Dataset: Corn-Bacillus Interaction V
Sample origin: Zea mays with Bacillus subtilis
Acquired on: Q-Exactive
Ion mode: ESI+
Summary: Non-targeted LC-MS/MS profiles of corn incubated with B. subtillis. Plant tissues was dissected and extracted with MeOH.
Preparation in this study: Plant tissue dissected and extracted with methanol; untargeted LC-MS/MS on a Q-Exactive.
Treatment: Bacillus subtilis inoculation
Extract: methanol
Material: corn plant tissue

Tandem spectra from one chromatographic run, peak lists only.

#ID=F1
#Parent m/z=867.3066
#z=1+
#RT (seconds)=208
- 162.0551 | 15
- 167.0704 | 62
- 177.0548 | 30
- 181.0496 | 52
- 207.0654 | 18
- 219.0687 | 12
- 233.0809 | 13
- 365.1030 | 13
- 397.1285 | 100
- 398.1317 | 27

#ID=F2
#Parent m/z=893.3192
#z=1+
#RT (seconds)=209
- 145.0304 | 9
- 146.0602 | 20
- 147.0460 | 14
- 162.0575 | 16
- 177.0546 | 40
- 205.0473 | 100
- 206.0508 | 12
- 207.0655 | 14
- 455.1300 | 10
- 893.3181 | 41

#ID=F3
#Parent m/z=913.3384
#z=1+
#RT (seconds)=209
- 146.0602 | 13
- 147.0442 | 19
- 162.0551 | 17
- 177.0573 | 18
- 207.0653 | 15
- 242.0790 | 18
- 287.1363 | 24
- 463.1841 | 100
- 464.1871 | 30
- 913.3362 | 40

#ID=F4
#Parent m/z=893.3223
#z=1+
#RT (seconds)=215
- 145.0304 | 16
- 146.0601 | 13
- 147.0443 | 12
- 162.0551 | 17
- 177.0549 | 76
- 178.0583 | 11
- 205.0473 | 100
- 323.0917 | 13
- 459.1608 | 10
- 893.3208 | 37

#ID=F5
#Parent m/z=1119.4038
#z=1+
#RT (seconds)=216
- 127.0405 | 21
- 146.0602 | 53
- 147.0461 | 18
- 162.0551 | 74
- 177.0546 | 45
- 190.0499 | 25
- 205.0473 | 100
- 207.0653 | 39
- 459.1633 | 23
- 679.2427 | 37

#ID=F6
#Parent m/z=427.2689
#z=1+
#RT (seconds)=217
- 81.0705 | 5
- 116.0718 | 14
- 134.0828 | 18
- 145.0299 | 5
- 147.0444 | 27
- 177.0548 | 30
- 234.1169 | 4
- 237.1046 | 7
- 405.9328 | 4
- 427.2672 | 100

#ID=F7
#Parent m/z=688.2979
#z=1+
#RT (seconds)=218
- 147.0441 | 22
- 167.0726 | 42
- 177.0547 | 25
- 181.0497 | 100
- 191.0704 | 100
- 192.0748 | 15
- 207.0654 | 17
- 225.0767 | 18
- 263.0910 | 27
- 385.1358 | 15

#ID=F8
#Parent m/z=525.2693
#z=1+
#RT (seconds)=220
- 102.0911 | 1
- 147.0437 | 3
- 177.0541 | 3
- 270.0512 | 3
- 315.0495 | 13
- 316.0574 | 5
- 331.0811 | 100
- 525.2686 | 41

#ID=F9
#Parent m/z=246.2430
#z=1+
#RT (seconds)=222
- 88.0767 | 5
- 106.0874 | 4
- 124.0870 | 100
- 125.0919 | 5
- 148.0890 | 4
- 165.1163 | 3
- 189.1153 | 2
- 212.0373 | 6
- 228.2362 | 5
- 246.2427 | 72

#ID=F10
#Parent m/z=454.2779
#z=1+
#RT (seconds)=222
- 110.0724 | 1
- 131.0703 | 5
- 145.0303 | 1
- 177.0547 | 7
- 178.0582 | 2
- 324.1833 | 2
- 413.2717 | 1
- 436.2668 | 12
- 437.2713 | 4
- 454.2775 | 100

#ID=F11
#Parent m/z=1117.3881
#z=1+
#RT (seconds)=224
- 109.0286 | 17
- 146.0602 | 20
- 147.0460 | 13
- 162.0553 | 41
- 177.0546 | 29
- 205.0473 | 100
- 207.0663 | 20
- 457.1567 | 21
- 679.2369 | 74
- 680.2401 | 26

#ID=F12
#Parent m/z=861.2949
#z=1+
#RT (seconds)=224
- 130.0651 | 9
- 147.0442 | 7
- 175.0368 | 100
- 176.0403 | 9
- 177.0548 | 19
- 178.0579 | 5
- 205.0472 | 12
- 207.0654 | 27
- 453.1513 | 15
- 861.2961 | 34

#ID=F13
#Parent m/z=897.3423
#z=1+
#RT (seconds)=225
- 106.0264 | 9
- 137.0686 | 6
- 147.0439 | 4
- 242.0788 | 17
- 243.0849 | 6
- 256.0943 | 8
- 287.1361 | 21
- 463.1839 | 100
- 464.1870 | 28
- 897.3419 | 34

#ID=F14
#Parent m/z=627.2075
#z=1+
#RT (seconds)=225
- 137.0618 | 23
- 147.0463 | 25
- 165.0575 | 23
- 177.0549 | 28
- 179.0370 | 57
- 181.0526 | 100
- 191.0736 | 75
- 207.0689 | 25
- 208.0768 | 51
- 225.0801 | 36

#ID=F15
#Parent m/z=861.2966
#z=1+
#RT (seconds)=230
- 147.0457 | 15
- 162.0571 | 11
- 175.0368 | 100
- 177.0547 | 61
- 178.0578 | 16
- 205.0469 | 29
- 207.0661 | 18
- 439.1458 | 9
- 453.1605 | 11
- 861.2922 | 44

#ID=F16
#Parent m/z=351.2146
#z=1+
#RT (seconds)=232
- 95.0866 | 7
- 102.0561 | 14
- 109.1013 | 77
- 121.1025 | 7
- 162.0555 | 17
- 187.1511 | 10
- 215.1432 | 27
- 230.1404 | 12
- 233.1573 | 9
- 351.2144 | 100

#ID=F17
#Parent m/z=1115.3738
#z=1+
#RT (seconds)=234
- 162.0574 | 11
- 177.0549 | 13
- 205.0473 | 100
- 206.0512 | 11
- 452.1438 | 21
- 453.1519 | 23
- 677.2203 | 64
- 678.2255 | 23
- 890.2974 | 18
- 891.3033 | 12

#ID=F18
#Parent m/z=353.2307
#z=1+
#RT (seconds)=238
- 121.1019 | 1
- 123.1181 | 1
- 147.0461 | 8
- 189.0564 | 1
- 213.1309 | 1
- 230.1404 | 10
- 231.1459 | 1
- 308.9044 | 4
- 325.1112 | 1
- 353.2298 | 100

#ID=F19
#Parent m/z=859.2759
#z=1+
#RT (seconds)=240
- 147.0441 | 12
- 172.0519 | 7
- 177.0546 | 18
- 181.0519 | 5
- 204.0395 | 25
- 205.0473 | 100
- 206.0509 | 9
- 216.0397 | 19
- 232.0706 | 15
- 859.2784 | 34

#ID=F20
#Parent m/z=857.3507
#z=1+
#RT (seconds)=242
- 115.0867 | 9
- 145.0304 | 25
- 147.0441 | 28
- 177.0547 | 100
- 178.0582 | 9
- 205.0475 | 17
- 283.0186 | 14
- 550.1837 | 30
- 681.3033 | 28
- 682.3066 | 13

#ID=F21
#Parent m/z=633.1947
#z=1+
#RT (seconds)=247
- 145.0304 | 26
- 147.0441 | 38
- 177.0546 | 67
- 216.0430 | 8
- 217.0485 | 9
- 230.0577 | 13
- 232.0705 | 100
- 233.0796 | 11
- 423.1036 | 68
- 424.1145 | 25

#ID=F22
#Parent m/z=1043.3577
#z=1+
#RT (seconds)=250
- 145.0283 | 43
- 147.0450 | 19
- 162.0566 | 10
- 167.0727 | 39
- 177.0547 | 100
- 181.0493 | 39
- 195.0675 | 19
- 207.0684 | 26
- 397.1280 | 63
- 398.1392 | 27

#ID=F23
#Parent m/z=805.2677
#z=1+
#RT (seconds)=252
- 147.0441 | 100
- 148.0495 | 13
- 167.0728 | 16
- 177.0550 | 22
- 181.0496 | 75
- 207.0683 | 13
- 235.1005 | 14
- 385.1350 | 15
- 397.1282 | 17
- 415.1395 | 17

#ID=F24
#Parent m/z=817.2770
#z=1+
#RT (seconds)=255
- 117.0332 | 6
- 145.0285 | 45
- 147.0459 | 5
- 167.0703 | 8
- 177.0547 | 100
- 178.0579 | 9
- 181.0495 | 20
- 397.1350 | 4
- 401.1239 | 13
- 417.1616 | 4

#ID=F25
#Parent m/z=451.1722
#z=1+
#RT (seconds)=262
- 81.0703 | 2
- 86.0974 | 2
- 119.0865 | 2
- 133.1025 | 2
- 140.0691 | 2
- 229.1466 | 2
- 277.2185 | 4
- 305.1095 | 2
- 405.1973 | 2
- 451.1727 | 100

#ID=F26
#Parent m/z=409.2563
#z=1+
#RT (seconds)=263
- 80.9488 | 1
- 81.0707 | 1
- 109.1022 | 1
- 147.0462 | 1
- 173.0143 | 1
- 177.0562 | 1
- 307.0854 | 1
- 309.9918 | 1
- 369.1990 | 1
- 409.2558 | 100

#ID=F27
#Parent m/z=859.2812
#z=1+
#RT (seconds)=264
- 105.0711 | 16
- 133.0662 | 13
- 161.0595 | 37
- 177.0547 | 27
- 205.0471 | 100
- 215.0717 | 14
- 283.0224 | 17
- 421.1295 | 8
- 665.2219 | 29
- 666.2299 | 12

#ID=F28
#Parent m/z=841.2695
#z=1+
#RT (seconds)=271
- 147.0455 | 11
- 177.0569 | 30
- 216.0422 | 10
- 230.0578 | 9
- 423.1056 | 100
- 424.1166 | 25
- 440.1450 | 37
- 441.1502 | 42
- 577.1747 | 7
- 841.2656 | 54

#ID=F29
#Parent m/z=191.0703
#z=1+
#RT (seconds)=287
- 103.0542 | 50
- 105.0700 | 61
- 118.0415 | 32
- 128.0193 | 35
- 131.0493 | 61
- 133.0649 | 100
- 161.0598 | 95
- 165.0637 | 36
- 176.0469 | 39
- 191.0731 | 80

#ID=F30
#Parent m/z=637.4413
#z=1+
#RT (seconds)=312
- 323.1957 | 12
- 324.1986 | 3
- 341.1682 | 5
- 341.2068 | 100
- 342.2100 | 23
- 343.2125 | 2
